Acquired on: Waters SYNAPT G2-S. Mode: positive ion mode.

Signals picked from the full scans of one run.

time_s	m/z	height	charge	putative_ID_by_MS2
765	118.066	3.7e3	-
765	429.320	3.7e3	1
765	385.164	2.3e3	-
765	213.039	2.1e3	-
765	713.281	2.1e3	-
770	335.125	3.1e4	-
770	496.337	3.1e4	1
770	360.361	1.2e4	-
770	269.208	8.4e3	-
770	508.301	8.3e3	1
770	770.505	6.8e3	-
770	227.200	3.9e3	-
770	478.327	3.8e3	-
770	534.292	3.7e3	-
770	768.492	3.3e3	-
770	428.372	3.2e3	-
774	661.265	2.6e4	1
774	219.174	4.4e3	-
774	838.552	3.6e3	-
774	679.237	3.5e3	-
774	177.164	3.2e3	-
778	273.184	1.7e4	-
778	149.023	1.3e4	-
778	522.352	5.0e3	-
778	570.278	3.4e3	-
783	764.519	2.0e5	1	PE 38:6, C43H74NO8P [M+H]+
783	623.501	5.0e4	1
783	786.501	3.4e4	1
783	818.507	2.9e4	1
783	808.483	7.3e3	1
783	802.475	5.6e3	1
783	743.459	4.8e3	1
783	826.538	4.3e3	-
783	800.535	2.7e3	-
783	784.507	2.7e3	-
786	802.533	7.4e4	1	C44H78NNaO8P+
786	794.507	5.1e4	1
786	755.536	6.7e3	-
786	719.460	5.8e3	1
786	580.431	4.1e3	1
786	759.436	4.0e3	1
786	735.430	2.9e3	-
786	441.296	2.9e3	-
786	814.536	2.9e3	-
786	739.452	2.2e3	-
786	653.218	2.1e3	-
791	730.535	2.4e4	1
791	722.478	8.4e3	1
791	824.509	4.5e3	-
791	818.574	3.8e3	-
791	847.547	2.2e3	-
791	846.565	2.1e3	-
791	759.980	2.1e3	-
795	756.551	4.2e5	1
795	790.535	9.9e4	1
795	649.516	2.3e4	1
795	816.575	3.6e3	-
795	550.429	3.2e3	1
795	759.522	2.9e3	2
795	840.565	2.7e3	-
795	803.481	2.7e3	1
795	735.438	2.4e3	-
795	759.916	2.2e3	-
800	780.549	7.2e5	1
800	796.522	2.2e5	1
800	820.522	1.0e5	1
800	822.535	4.6e4	1
800	732.550	4.1e4	1
800	812.517	2.2e4	1
800	774.561	1.0e4	-
800	736.490	9.0e3	1
800	737.448	8.9e3	1
800	772.582	6.7e3	1
800	761.449	6.4e3	1
800	282.278	5.2e3	-
800	834.502	4.6e3	1
800	758.474	4.5e3	1
800	703.571	2.5e3	1
800	782.613	2.4e3	-
804	758.566	1.9e6	1	C42H81NO8P+
804	782.565	9.3e5	1
804	768.550	3.4e4	1	C43H79NO8P+
804	721.475	2.1e4	-
804	745.475	1.1e4	1
804	824.521	8.7e3	1
804	808.489	8.6e3	1
804	828.496	6.1e3	1
804	840.495	5.9e3	-
804	838.504	5.2e3	1
804	595.469	3.2e3	-
804	832.519	3.2e3	1
804	742.534	2.8e3	-
804	766.574	2.6e3	-
804	771.504	2.3e3	-
804	744.465	2.3e3	-
804	780.598	2.1e3	-
808	794.565	2.6e4	1
808	824.559	1.4e4	1
808	758.682	9.4e3	1
808	816.549	8.6e3	-
808	772.544	7.6e3	1
808	758.611	5.9e3	1
808	758.520	5.5e3	-
808	825.581	3.1e3	1
808	758.456	2.6e3	1
808	842.583	2.3e3	-
808	759.423	2.3e3	3
813	524.369	4.2e4	1
813	546.351	1.0e4	-
813	125.000	7.9e3	-
813	784.491	6.2e3	-
813	843.655	3.7e3	-
816	550.626	2.9e4	1
816	806.959	3.7e3	-
816	807.929	3.4e3	3
816	807.440	3.4e3	3
816	808.390	3.1e3	3
816	807.311	2.4e3	-
816	809.079	2.2e3	-
816	807.072	2.1e3	3
816	758.497	2.1e3	-
816	759.676	2.1e3	3
821	828.548	1.3e6	1	C46H80NO8P [M+Na]+
821	184.073	9.9e4	1	C5H15NO4P+
821	806.509	1.2e4	1
821	807.231	5.0e3	1
821	808.047	4.8e3	1
821	746.560	3.7e3	-
821	806.870	3.6e3	-
821	806.428	3.2e3	3
821	807.913	3.0e3	2
821	834.492	2.8e3	-
821	808.147	2.5e3	1
821	759.528	2.3e3	1
821	807.725	2.3e3	2
821	807.176	2.2e3	-
821	807.145	2.2e3	3
821	807.425	2.1e3	3
825	806.567	5.3e6	1	C46H80NO8P [M+H]+
825	671.499	3.7e3	1
825	808.035	3.4e3	3
825	808.023	3.1e3	3
825	828.670	2.6e3	-
825	809.094	2.4e3	-
825	807.252	2.3e3	2
825	759.219	2.2e3	-
825	806.992	2.1e3	-
830	832.581	8.5e5	1
830	844.522	4.9e5	1
830	769.474	5.6e4	1
830	785.449	2.3e4	1
830	645.483	1.5e4	1
830	752.518	1.5e4	1
830	807.620	1.1e4	1
830	806.621	1.0e4	-
830	282.278	7.1e3	-
830	807.964	5.3e3	3
830	774.503	5.0e3	1
830	808.073	4.0e3	-
830	828.598	3.7e3	-
830	807.016	3.5e3	3
830	702.503	3.5e3	1
830	808.197	3.5e3	2
830	807.791	3.4e3	2
830	807.827	3.4e3	1
830	808.346	3.4e3	1
830	807.389	3.3e3	-
830	806.822	2.6e3	-
830	809.256	2.3e3	-
830	807.206	2.2e3	-
834	822.556	3.5e4	1
834	610.181	2.0e4	1
834	812.465	2.4e3	-
834	575.241	2.3e3	-
834	809.000	2.3e3	-
838	355.069	5.8e3	1
838	817.553	4.2e3	-
838	718.540	2.7e3	-
838	790.475	2.4e3	-
838	808.449	2.3e3	3
838	808.766	2.3e3	-
838	807.879	2.2e3	3
838	806.723	2.1e3	-
843	810.596	2.1e5	1	PC 38:4, C46H84NO8P [M+H]+
843	762.503	7.1e4	1
843	784.486	2.4e4	-
843	621.485	2.2e4	1
843	814.532	1.5e4	1
843	818.565	9.1e3	1
843	806.466	8.9e3	1
843	738.503	7.8e3	1
843	800.461	7.1e3	-
843	837.611	6.1e3	-
843	670.559	3.8e3	1
843	741.446	3.3e3	-
843	799.515	3.2e3	-
843	838.530	3.2e3	-
843	822.602	3.1e3	-
843	777.569	2.7e3	-
843	807.108	2.5e3	-
